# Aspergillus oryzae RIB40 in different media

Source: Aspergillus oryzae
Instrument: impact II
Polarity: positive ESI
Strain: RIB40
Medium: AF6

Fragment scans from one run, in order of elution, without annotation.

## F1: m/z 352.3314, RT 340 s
142.117:100 182.136:42 247.092:37 336.193:37 243.118:36 293.170:32 222.080:30 179.829:28 184.959:28 258.830:28 142.973:27 224.898:27 216.993:27 190.952:27

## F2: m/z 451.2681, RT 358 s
177.105:100 221.133:68 252.077:67 377.084:54 205.104:50 278.132:44 410.168:44 400.036:38 301.975:37 410.788:37 210.035:36 293.254:36 219.133:36 159.082:35

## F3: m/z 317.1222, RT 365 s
131.924:100 148.931:96 214.070:89 119.078:86 137.101:82 154.116:82 126.121:79 141.976:78 170.055:78 137.912:77 246.849:77 247.996:73 281.098:73 159.969:71

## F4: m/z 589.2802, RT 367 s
295.140:100 496.450:39 225.040:25 279.861:24 495.142:24 266.861:21 138.103:20 194.951:19 254.117:19 254.972:19 392.910:19 353.814:18 415.915:18 549.172:17

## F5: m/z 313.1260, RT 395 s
295.117:100 183.922:85 273.875:60 277.215:56 184.906:55 155.100:49 159.112:48 295.224:44 201.932:42 277.012:41 189.954:39 212.197:39 175.142:38 293.861:35

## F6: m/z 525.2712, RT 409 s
263.134:100 171.143:55 199.138:40 299.137:40 235.139:31 136.070:27 327.132:25 253.016:23 267.032:23 219.097:20 187.977:19 322.787:19 257.068:19 329.200:19

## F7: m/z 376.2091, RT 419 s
215.140:100 233.149:93 159.111:90 187.143:87 144.061:84 303.139:72 205.153:68 139.105:57 155.990:53 172.080:50 137.101:49 185.063:49 138.105:48 156.095:46

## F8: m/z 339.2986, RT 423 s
280.260:100 297.285:91 241.234:57 204.932:40 309.129:34 240.226:34 145.096:33 293.207:33 198.948:32 225.081:32 154.117:32 337.199:31 185.864:30 126.083:29

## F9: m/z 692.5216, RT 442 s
551.502:100 552.506:43 553.508:11 282.274:4 245.266:4

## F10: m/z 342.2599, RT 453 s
240.228:100 135.110:64 147.110:46 135.074:38 277.210:36 241.231:35 159.112:34 233.222:33 131.080:29 137.090:29 134.098:29 149.090:28 169.116:27 133.094:27

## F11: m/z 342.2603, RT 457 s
240.228:100 135.109:73 145.094:67 161.127:61 204.930:55 243.205:53 169.116:44 233.219:42 119.079:40 121.095:38 149.129:38 146.096:32 131.078:31 133.094:29

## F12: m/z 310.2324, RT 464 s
293.208:100 277.213:67 295.222:63 292.224:34 275.196:33 294.210:29 279.228:25 272.874:19 247.201:14 254.864:14 294.238:14 261.220:13 278.216:13 232.209:11

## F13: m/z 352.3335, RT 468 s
241.211:100 276.154:62 262.137:40 137.102:36 235.000:36 187.144:33 276.181:31 287.129:31 194.935:30 223.109:30 117.087:30 126.084:30 277.216:30 289.174:30

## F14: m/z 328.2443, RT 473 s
277.212:100 285.276:39 278.216:36 293.208:31 184.127:28 294.239:21 292.224:20 291.193:17 158.111:15 165.122:15 179.101:14 275.196:14 325.288:14 265.212:14

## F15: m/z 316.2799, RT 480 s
298.307:100 299.310:21 255.226:12 272.292:10 161.127:6 254.282:6 149.127:6 256.262:5 300.317:5 273.293:5 141.121:4 256.229:4 131.078:4

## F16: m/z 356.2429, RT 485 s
298.307:100 258.084:18 133.097:16 255.230:15 149.089:14 342.333:14 200.077:14 243.085:13 164.105:13 145.097:13 142.116:13 232.103:12 168.863:12 186.143:11

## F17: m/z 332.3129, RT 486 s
284.291:100 285.295:19 332.313:15 314.302:5

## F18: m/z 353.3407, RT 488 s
234.104:100 155.101:38 169.117:37 171.150:35 164.865:34 255.231:30 163.105:28 293.209:27 167.137:25 275.195:23 289.785:23 123.072:23 168.975:21 306.203:21

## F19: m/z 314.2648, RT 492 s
296.292:100 297.294:17 219.169:12 298.307:11 255.229:10 131.080:8 159.075:6 175.105:6 149.018:6 165.120:6 272.289:5 277.212:5 147.109:4 135.072:4

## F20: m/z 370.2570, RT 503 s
268.260:100 282.274:49 275.198:48 244.151:46 219.167:33 163.068:27 163.106:26 142.117:25 308.289:25 137.101:24 324.328:24 152.021:24 269.265:21 154.040:21

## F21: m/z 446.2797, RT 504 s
446.280:100 354.217:93 356.214:26 355.220:21 357.218:6 267.147:4

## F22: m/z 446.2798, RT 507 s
446.281:100 354.216:71 356.214:18 355.220:12 357.218:7 327.063:3 444.376:3 306.974:3

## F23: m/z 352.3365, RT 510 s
329.320:100 311.310:94 127.087:44 275.197:40 293.208:40 185.167:39 309.294:38 241.230:31 312.311:27 236.120:24 213.197:23 199.182:22 247.200:20 171.150:19

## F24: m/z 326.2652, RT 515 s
189.859:100 179.136:100 165.120:81 133.094:75 153.122:71 163.106:62 145.094:60 121.008:58 161.126:55 172.855:53 215.884:45 226.883:45 141.087:44 151.145:42

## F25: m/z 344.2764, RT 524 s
283.258:100 245.222:65 133.095:63 219.205:44 263.234:43 147.111:40 141.121:37 189.159:37 137.090:33 175.142:31 179.174:28 246.225:26 119.079:26 121.095:26

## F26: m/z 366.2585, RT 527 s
320.253:100 321.255:26 194.954:18 258.862:13 182.953:12 310.307:11 196.969:11 180.977:9 178.961:9 268.259:8 214.980:8 366.259:8 181.973:7 244.151:7

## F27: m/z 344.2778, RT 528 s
283.259:100 245.222:95 133.095:80 263.233:57 149.127:55 147.110:50 161.127:45 155.100:45 135.110:43 284.261:40 121.095:37 323.237:37 246.226:34 280.259:31

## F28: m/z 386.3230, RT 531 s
283.259:100 284.263:26 368.314:13 130.081:6 245.219:5 150.106:5 184.021:4

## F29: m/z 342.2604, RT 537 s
280.259:100 279.228:92 263.233:87 296.255:42 245.222:36 261.217:34 281.244:30 298.269:28 325.252:24 264.235:20 280.233:19 340.353:19 278.244:16 281.260:15

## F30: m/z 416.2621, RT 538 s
297.274:100 226.047:34 173.125:31 233.185:31 258.034:31 141.086:26 212.031:26 298.277:26 154.996:24 200.196:24 195.942:23 246.224:23 153.988:22 148.115:22

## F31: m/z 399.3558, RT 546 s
296.292:100 297.294:21 283.259:12 310.305:5 284.263:5

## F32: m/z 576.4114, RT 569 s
298.271:100 277.214:43 233.184:36 318.238:24 258.168:16 147.075:14 299.272:14 133.080:13 193.046:12 240.153:12 297.261:12 209.112:11 279.226:11 322.240:10

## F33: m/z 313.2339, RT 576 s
279.228:100 293.208:90 277.213:78 247.201:72 275.198:71 295.223:54 310.309:50 255.228:43 293.171:34 292.223:33 261.219:31 169.117:28 293.243:27 155.101:22

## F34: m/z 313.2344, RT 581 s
277.212:100 279.228:83 293.208:80 275.196:59 247.203:35 293.243:35 261.219:35 255.228:33 296.255:29 169.117:28 280.231:26 278.243:26 249.216:23 251.232:23

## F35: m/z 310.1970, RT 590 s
293.207:100 277.214:91 275.197:66 247.202:64 279.228:64 295.224:49 292.224:39 261.217:33 247.166:33 243.206:31 276.201:29 293.244:28 294.211:27 254.865:24

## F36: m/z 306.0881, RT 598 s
247.073:100 293.212:99 245.058:94 229.027:94 121.095:90 303.279:86 155.853:72 250.044:72 250.892:68 205.028:66 206.930:65 230.872:58 247.200:55 262.153:51

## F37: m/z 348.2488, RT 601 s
247.074:100 291.064:73 137.102:37 309.073:23 248.078:22 227.197:21 346.344:19 245.062:13 265.089:12 292.065:12 266.086:10 157.134:10 246.877:10 249.858:9

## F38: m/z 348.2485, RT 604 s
247.075:100 291.064:98 248.078:34 137.100:31 292.069:28 245.056:28 302.241:24 219.171:18 246.059:18 176.146:18 140.981:17 277.050:17 165.120:17 155.102:15

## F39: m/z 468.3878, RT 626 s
270.240:100 177.106:75 133.079:75 170.112:52 335.188:36 277.211:35 227.197:31 311.292:30 271.240:29 368.347:29 466.496:28 283.169:28 171.999:26 142.115:24

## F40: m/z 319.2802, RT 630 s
255.229:100 219.169:34 142.116:32 223.081:26 121.007:25 145.950:25 198.010:23 256.232:22 256.257:22 217.856:21 192.867:20 262.069:20 155.990:20 225.061:20

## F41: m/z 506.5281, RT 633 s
506.529:100 268.296:91 266.280:21 269.300:17 256.259:11 239.232:8 504.512:7 267.284:4

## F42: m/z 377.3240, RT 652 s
137.100:100 195.117:95 190.081:74 190.154:48 153.097:47 332.213:43 338.375:36 261.153:31 256.261:26 308.196:25 233.147:23 159.112:23 233.171:23 170.116:21

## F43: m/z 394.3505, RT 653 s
133.079:100 195.117:86 158.148:39 177.107:35 149.018:22 151.090:19 256.259:16 172.128:15 142.118:14 379.309:12 115.959:11 145.096:10 236.014:10 303.793:10

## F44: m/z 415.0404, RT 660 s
160.054:100 413.325:67 170.005:50 172.110:43 412.318:43 396.419:41 116.047:40 137.100:34 270.240:34 162.985:29 271.978:24 225.039:24 311.300:23 413.285:23

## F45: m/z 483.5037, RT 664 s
483.505:100 480.513:72 481.517:31 133.080:10 283.172:6 256.259:4 239.142:4 177.106:4 247.202:3 261.219:3 277.213:3

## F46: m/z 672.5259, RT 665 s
177.106:100 133.079:73 459.279:37 318.238:34 302.242:32 535.509:28 537.489:27 265.162:23 221.133:22 364.244:20 175.091:19 155.100:18 327.195:14 334.233:13

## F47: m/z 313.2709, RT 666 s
256.260:100 247.203:65 179.139:25 163.106:22 159.109:22 165.123:22 177.122:21 293.207:20 149.088:19 125.090:18 151.106:18 270.273:18 257.262:17 253.855:15

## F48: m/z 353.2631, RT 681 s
137.101:100 339.202:98 341.200:74 350.227:59 184.020:55 248.124:44 310.165:42 276.155:39 151.090:38 236.123:35 189.017:35 241.093:35 204.082:34 156.999:32

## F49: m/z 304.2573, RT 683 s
212.232:100 268.260:26 167.987:24 233.128:21 302.260:21 201.158:18 224.190:16 250.888:16 207.137:16 146.098:16 173.998:16 161.125:15 184.030:15 208.047:15

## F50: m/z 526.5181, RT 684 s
526.518:100 270.276:76 283.259:71 284.263:13 271.279:12 288.286:4 506.528:4

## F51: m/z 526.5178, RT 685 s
526.519:100 270.275:84 283.259:66 271.279:17 284.263:14 506.528:9 288.286:4 507.530:4

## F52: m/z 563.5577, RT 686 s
282.275:100 265.249:31 247.238:27 283.279:20 266.252:5 248.241:5

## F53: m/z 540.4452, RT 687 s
256.260:100 283.260:69 282.275:42 326.303:30 241.211:26 257.263:24 284.258:23 133.080:20 177.106:13 327.197:11 536.575:11 265.250:9 344.313:9 537.490:7

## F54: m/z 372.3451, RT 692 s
311.291:100 369.295:57 354.334:25 368.422:17 369.425:13 370.298:13 312.294:12 137.101:10 283.260:9 324.325:7 355.337:5 256.257:5 142.117:4 270.275:4

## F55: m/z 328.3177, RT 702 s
310.307:100 326.375:46 311.291:41 215.885:24 217.880:19 186.216:14 142.116:13 312.294:12 232.854:11 270.275:10 243.881:10 284.292:10 202.852:10 165.123:9

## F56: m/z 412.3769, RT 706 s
156.132:100 214.175:28 270.239:25 157.135:10 174.143:6 271.242:5

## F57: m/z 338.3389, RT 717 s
220.126:100 280.261:76 206.110:73 297.288:61 131.078:53 295.272:52 219.204:51 198.035:46 261.217:45 240.230:45 155.989:41 256.262:41 296.330:39 336.248:37

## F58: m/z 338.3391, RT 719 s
220.125:100 206.111:87 280.259:70 297.286:66 121.095:63 149.127:61 221.128:59 261.219:48 284.290:46 133.095:46 295.268:44 296.325:40 135.110:40 256.257:37

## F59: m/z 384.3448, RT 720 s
208.990:100 241.018:90 190.080:80 338.338:52 303.301:43 341.303:42 382.402:35 243.013:31 321.312:27 135.111:27 342.202:27 210.986:26 144.131:25 341.197:24

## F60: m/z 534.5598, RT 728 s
534.560:100 296.328:51 268.296:22 254.280:19 531.384:16 256.259:12 297.331:12 284.292:10 282.276:9 311.292:8 532.388:6 280.259:5 272.292:5 363.788:4

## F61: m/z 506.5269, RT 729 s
506.529:100 268.296:99 269.300:19 266.280:15 256.259:9 239.232:7 504.513:6

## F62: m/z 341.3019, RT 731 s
284.291:100 283.259:58 280.260:32 285.294:26 135.110:21 147.111:21 149.126:19 219.206:19 169.117:19 121.095:17 155.101:16 261.217:16 142.116:16 243.205:16

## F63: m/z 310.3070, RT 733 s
268.296:100 135.110:72 149.126:49 270.275:48 247.202:48 121.096:37 163.142:35 310.307:27 114.085:25 179.137:24 269.300:24 125.088:22 139.106:22 123.110:21

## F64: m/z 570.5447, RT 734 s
283.260:100 311.291:93 312.294:20 284.263:18 570.545:15

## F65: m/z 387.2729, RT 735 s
385.291:100 338.339:73 321.312:26 341.302:26 241.017:17 383.369:17 303.302:16 339.342:14 282.276:14 341.195:13 280.260:11 284.290:11 261.216:10 243.012:10

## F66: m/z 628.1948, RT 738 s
355.067:100 223.059:39 356.068:36 281.048:35 357.066:24 266.996:23 341.015:22 318.237:13 371.099:11 285.006:11 299.059:10 207.027:9 359.025:8 297.078:8

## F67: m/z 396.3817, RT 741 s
158.148:100 256.259:50 396.382:30 159.151:11 257.263:8 156.132:8

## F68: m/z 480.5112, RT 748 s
480.513:100 478.497:10 240.264:10 268.296:6 256.259:4 241.267:2 269.299:2 133.080:1 177.106:1 238.248:1 283.171:1 239.232:1 211.201:1 257.263:1

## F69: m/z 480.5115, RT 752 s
480.513:100 478.497:14 240.264:11 268.296:8 256.260:4 241.268:2 269.300:2 283.172:1 239.233:1 257.263:1 228.228:1 133.079:1 211.201:1

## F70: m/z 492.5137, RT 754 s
492.513:100 254.280:85 268.296:27 255.283:16 256.259:8 239.232:7 269.299:5 283.171:4

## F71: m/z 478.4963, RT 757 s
478.497:100 240.264:80 268.296:55 256.259:21 241.267:15 269.299:11 311.291:6 228.228:6 211.200:5 239.233:5 238.249:5 257.262:4 266.282:3

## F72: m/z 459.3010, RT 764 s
347.174:100 291.111:87 457.348:45 235.047:34 348.177:19 292.114:18 142.116:7 457.313:7 457.276:7 455.492:5 236.050:5

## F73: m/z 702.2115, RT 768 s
355.067:100 341.015:40 281.047:35 223.059:33 356.068:31 357.066:22 266.995:20 429.087:19 371.099:13 342.015:12 359.026:12 297.079:10 343.013:8 299.058:8

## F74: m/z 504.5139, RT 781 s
268.296:100 269.299:18 256.259:7 239.232:6 266.280:6

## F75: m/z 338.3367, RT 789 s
163.141:100 284.291:74 169.117:68 142.117:65 135.112:56 278.244:55 121.095:49 149.125:40 161.125:38 277.261:35 335.117:35 279.233:34 336.249:33 220.125:33

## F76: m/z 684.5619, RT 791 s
133.079:100 177.107:81 561.396:71 605.423:67 606.423:44 341.015:31 562.398:25 429.088:23 429.315:23 280.259:23 221.134:21 682.421:21 169.190:20 496.267:20

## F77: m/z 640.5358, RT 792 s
561.396:100 311.291:76 283.260:72 177.106:56 133.079:52 363.169:29 517.367:29 312.295:24 562.398:23 280.259:20 638.611:20 638.536:18 122.091:17 284.262:16

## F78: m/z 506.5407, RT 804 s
268.296:100 266.280:23 269.300:20 256.259:9 504.513:7 239.232:7 267.284:4

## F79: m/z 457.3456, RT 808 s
457.349:100 453.484:11 239.144:6 396.885:5 378.877:5 347.174:4 133.081:2 454.414:2 454.491:2 172.110:2 158.149:2 414.902:2 403.237:2 241.153:2

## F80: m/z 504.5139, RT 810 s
268.296:100 266.280:46 269.300:19 504.513:15 256.259:12 267.284:9 239.232:9

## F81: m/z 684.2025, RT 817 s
341.015:100 355.067:80 221.079:58 429.086:46 342.015:37 359.025:28 207.028:28 356.068:26 281.048:24 430.088:19 343.013:18 400.983:15 147.059:14 357.065:13

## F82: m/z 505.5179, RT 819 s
505.517:100 266.281:25 268.297:10 267.284:4 502.498:4 503.501:2 256.260:2 502.378:2 269.300:2

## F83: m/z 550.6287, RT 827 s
550.628:100 506.529:52 266.280:34 504.514:24 507.532:22 268.296:21 547.379:11 505.518:10 239.232:6 548.381:5 508.538:4 133.079:4 267.285:4 256.260:3

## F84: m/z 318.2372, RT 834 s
315.175:100 255.228:86 318.237:79 219.171:61 183.996:39 316.211:31 315.285:26 160.983:25 255.154:25 269.166:25 173.127:25 177.085:24 292.072:24 147.086:23

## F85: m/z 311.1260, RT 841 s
215.030:100 217.028:44 205.035:44 207.033:16 311.126:9 216.033:9 187.023:7 189.022:5

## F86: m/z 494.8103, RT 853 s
318.789:100 298.270:87 270.239:69 408.786:66 363.788:43 117.085:21 361.791:18 319.792:17 316.793:16 273.790:16 271.240:15 262.852:15 336.799:14 307.107:13

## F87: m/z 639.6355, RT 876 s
639.628:100 605.425:29 507.316:21 606.427:16 311.311:15 607.425:11 508.318:7 509.312:6 329.321:5 371.309:4 624.445:4 372.317:4 526.325:3 573.708:3

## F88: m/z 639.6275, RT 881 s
329.320:100 311.309:70 639.627:36 133.043:33 119.028:32 605.433:32 157.135:30 127.089:27 173.132:25 508.320:25 185.167:21 507.314:20 120.028:19 291.123:18

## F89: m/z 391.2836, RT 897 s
149.017:100 311.163:14 184.878:14 287.791:12 309.768:12 310.753:11 218.005:11 195.106:10 257.819:10 203.013:10 317.850:10 250.835:10 268.798:9 289.801:9

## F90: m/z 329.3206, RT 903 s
172.855:100 164.829:79 223.061:78 262.804:60 206.992:56 191.043:47 265.802:47 207.869:46 230.789:46 160.988:44 182.836:44 235.825:44 296.886:44 118.080:43

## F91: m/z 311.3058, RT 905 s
162.825:100 200.859:88 185.888:78 164.866:74 192.830:58 237.875:58 235.832:51 180.963:50 210.868:50 185.009:48 183.891:48 203.898:46 227.879:45 288.165:43
